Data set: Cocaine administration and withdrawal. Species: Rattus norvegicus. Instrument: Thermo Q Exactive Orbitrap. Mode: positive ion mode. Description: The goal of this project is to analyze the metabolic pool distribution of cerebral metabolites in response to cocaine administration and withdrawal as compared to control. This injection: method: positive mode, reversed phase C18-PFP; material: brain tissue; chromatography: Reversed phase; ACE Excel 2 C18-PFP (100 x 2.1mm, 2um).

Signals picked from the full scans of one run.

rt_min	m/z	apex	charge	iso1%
3.13	261.1	2.3e4	-	-
3.13	380.1	6.5e4	1	20
3.13	155.1	5.6e4	-	-
3.13	302.0	2.9e4	-	-
3.14	273.1	5.0e4	-	-
3.14	796.2	4.4e4	-	-
3.14	404.9	4.2e4	-	-
3.14	277.1	4.2e4	-	-
3.14	533.0	4.1e4	1	38
3.14	276.0	3.3e4	-	-
3.14	298.4	3.0e4	-	-
3.14	757.9	2.7e4	-	-
3.14	799.7	2.5e4	-	-
3.14	289.2	2.5e4	-	-
3.14	560.2	2.2e4	1	48
3.15	795.6	8.3e4	-	-
3.15	348.1	5.6e4	-	-
3.15	852.7	2.8e4	-	-
3.15	657.0	2.4e4	-	-
3.15	325.1	2.3e4	-	-
3.15	881.5	2.3e4	1	87
3.15	327.1	2.3e4	-	-
3.15	293.2	8.4e4	1	18
3.15	564.2	3.2e4	-	-
3.15	565.1	3.2e4	-	-
3.15	346.2	3.1e4	-	-
3.15	304.1	3.0e4	-	-
3.15	506.3	2.8e4	1	53
3.15	812.5	2.8e4	-	-
3.16	226.1	3.2e4	-	-
3.17	188.1	4.2e4	-	-
3.17	176.1	3.1e4	-	-
3.17	80.3	2.5e4	-	-
3.17	479.2	2.2e4	-	-
3.17	670.4	2.2e4	-	-
3.18	594.3	5.7e4	1	29
3.18	307.3	3.4e4	-	-
3.18	982.1	4.7e4	-	-
3.18	228.1	4.5e4	-	-
3.18	622.8	3.5e4	-	-
3.18	769.9	2.8e4	-	-
3.18	442.2	2.3e4	1	36
3.19	360.3	3.7e4	-	-
3.19	776.2	2.5e4	-	-
3.20	503.2	4.1e4	1	40
3.20	359.2	4.1e4	-	-
3.20	525.3	4.0e4	1	41
3.20	688.5	2.5e4	-	-
3.20	721.5	3.1e4	-	-
3.21	587.8	1.1e5	-	-
3.21	863.2	6.7e4	-	-
3.21	881.3	5.4e4	1	28
3.21	583.3	3.1e4	-	-
3.21	882.1	2.8e4	-	-
3.21	275.2	2.6e4	-	-
3.22	647.6	5.2e4	1	51
3.22	815.8	3.2e4	1	37
3.22	621.5	2.6e4	1	39
3.22	306.2	2.5e4	-	-
3.23	612.1	4.6e4	1	27
3.23	362.2	4.4e4	1	30
3.23	378.0	4.2e4	-	-
3.23	617.0	3.8e4	-	-
3.23	232.1	3.6e4	-	-
3.23	361.2	3.5e4	-	-
3.23	862.7	2.9e4	-	-
3.23	697.6	2.7e4	-	-
3.23	687.9	2.2e4	-	-
3.23	771.4	3.5e4	-	-
3.23	770.4	2.9e4	-	-
3.23	370.3	2.6e4	-	-
3.24	313.1	5.1e4	-	-
3.24	496.3	4.7e4	-	-
3.24	250.1	4.1e4	-	-
3.24	497.2	2.5e4	-	-
3.24	719.0	2.4e4	-	-
3.24	94.9	2.2e4	-	-
3.25	495.2	7.1e4	-	-
3.25	223.1	3.0e4	-	-
3.25	668.8	2.5e4	1	65
3.26	315.2	7.3e4	-	-
3.26	316.2	3.9e4	-	-
3.26	206.2	3.5e4	-	-
3.26	607.3	2.6e4	-	-
3.27	638.3	3.6e4	1	38
3.27	550.3	3.0e4	-	-
3.28	334.2	3.7e4	1	28
3.28	207.0	3.6e4	-	-
3.28	328.2	2.6e4	-	-
3.28	546.9	5.8e4	-	-
3.28	177.0	3.7e4	-	-
3.29	194.1	5.8e4	-	-
3.29	192.1	4.3e4	-	-
3.29	560.0	2.9e4	-	-
3.30	569.5	3.5e4	1	56
3.30	247.2	3.5e4	-	-
3.30	253.2	2.9e4	-	-
3.30	607.0	2.4e4	1	57
3.30	193.2	2.4e4	-	-
3.31	291.1	3.1e4	-	-
3.31	141.2	3.2e4	-	-
3.32	462.4	6.3e4	-	-
3.32	463.4	4.8e4	1	39
3.32	129.2	3.3e4	-	-
3.32	340.2	2.5e4	-	-
3.33	174.1	4.1e4	-	-
3.33	179.2	3.2e4	-	-
3.33	831.5	2.2e4	-	-
3.34	876.2	4.2e4	-	-
3.34	846.4	2.7e4	-	-
3.35	173.0	7.4e4	-	-
3.35	301.0	5.9e4	-	-
3.35	701.2	2.8e4	-	-
3.35	357.1	2.6e4	-	-
3.36	707.3	3.3e4	-	-
3.36	303.1	3.3e4	-	-
3.36	350.2	3.3e4	-	-
3.36	682.5	3.2e4	-	-
3.36	94.3	2.4e4	-	-
3.36	214.0	9.7e4	-	-
3.36	197.0	9.5e4	-	-
3.36	280.2	4.9e4	-	-
3.36	343.1	3.9e4	1	32
3.36	594.4	3.4e4	-	-
3.36	733.9	2.3e4	-	-
3.36	954.1	2.2e4	1	74
3.37	265.1	4.2e4	-	-
3.37	794.9	3.6e4	-	-
3.37	92.5	2.4e4	-	-
3.38	175.0	4.0e4	-	-
3.38	645.1	4.0e4	-	-
3.38	647.6	2.6e4	-	-
3.38	378.1	2.6e4	-	-
3.38	191.1	2.4e4	-	-
3.38	282.2	2.3e4	-	-
3.39	939.2	8.8e4	-	-
3.39	187.0	7.2e4	-	-
3.39	613.4	3.4e4	1	42
3.39	791.2	3.2e4	-	-
3.39	863.2	3.1e4	-	-
3.40	996.7	3.3e4	-	-
3.40	664.7	2.7e4	-	-
3.40	828.7	2.4e4	-	-
3.40	128.2	2.2e4	-	-
3.41	184.2	1.0e5	-	-
3.41	546.8	4.8e4	-	-
3.41	292.2	4.6e4	-	-
3.41	278.1	2.7e4	-	-
3.42	244.1	5.3e4	-	-
3.42	261.1	2.5e4	-	-
3.42	372.2	5.5e4	-	-
3.42	817.7	3.3e4	-	-
3.42	355.2	3.3e4	-	-
3.42	346.0	3.2e4	-	-
3.42	828.4	2.3e4	-	-
3.42	953.8	2.2e4	-	-
3.42	952.6	2.2e4	-	-
3.43	378.2	2.4e4	-	-
3.44	377.2	4.3e4	-	-
3.44	265.0	3.7e4	-	-
3.44	263.2	3.0e4	-	-
3.45	469.1	9.6e4	-	-
3.45	697.2	8.5e4	-	-
3.45	870.3	4.1e4	-	-
3.45	725.4	3.6e4	1	66
3.45	638.3	2.4e4	-	-
3.45	804.5	2.4e4	-	-
3.46	258.2	4.4e4	-	-
3.46	327.1	2.4e4	-	-
3.47	208.2	5.0e4	-	-
3.47	318.2	3.7e4	-	-
3.47	708.3	2.9e4	-	-
3.47	822.0	2.8e4	-	-
3.47	985.8	2.7e4	-	-
3.47	850.1	4.4e4	-	-
3.47	657.5	2.9e4	-	-
3.48	446.9	6.5e4	-	-
3.49	767.6	6.5e4	-	-
3.49	424.2	5.0e4	-	-
3.49	599.8	4.4e4	-	-
3.49	740.3	2.9e4	-	-
3.49	724.8	2.9e4	-	-
3.49	683.4	2.7e4	-	-
3.49	783.3	2.2e4	-	-
3.49	883.6	2.2e4	-	-
3.49	606.8	9.0e4	1	53
3.49	604.8	8.7e4	-	-
3.49	605.8	8.6e4	-	-
3.49	331.0	8.1e4	-	-
3.49	593.3	6.2e4	-	-
3.49	313.0	5.7e4	-	-
3.49	241.0	4.8e4	-	-
3.49	298.1	4.5e4	-	-
3.49	602.2	3.9e4	-	-
3.49	744.9	3.7e4	-	-
3.49	800.6	3.1e4	-	-
3.49	953.2	3.1e4	1	69
3.49	758.9	3.0e4	-	-
3.49	311.2	3.0e4	-	-
3.49	426.2	2.7e4	-	-
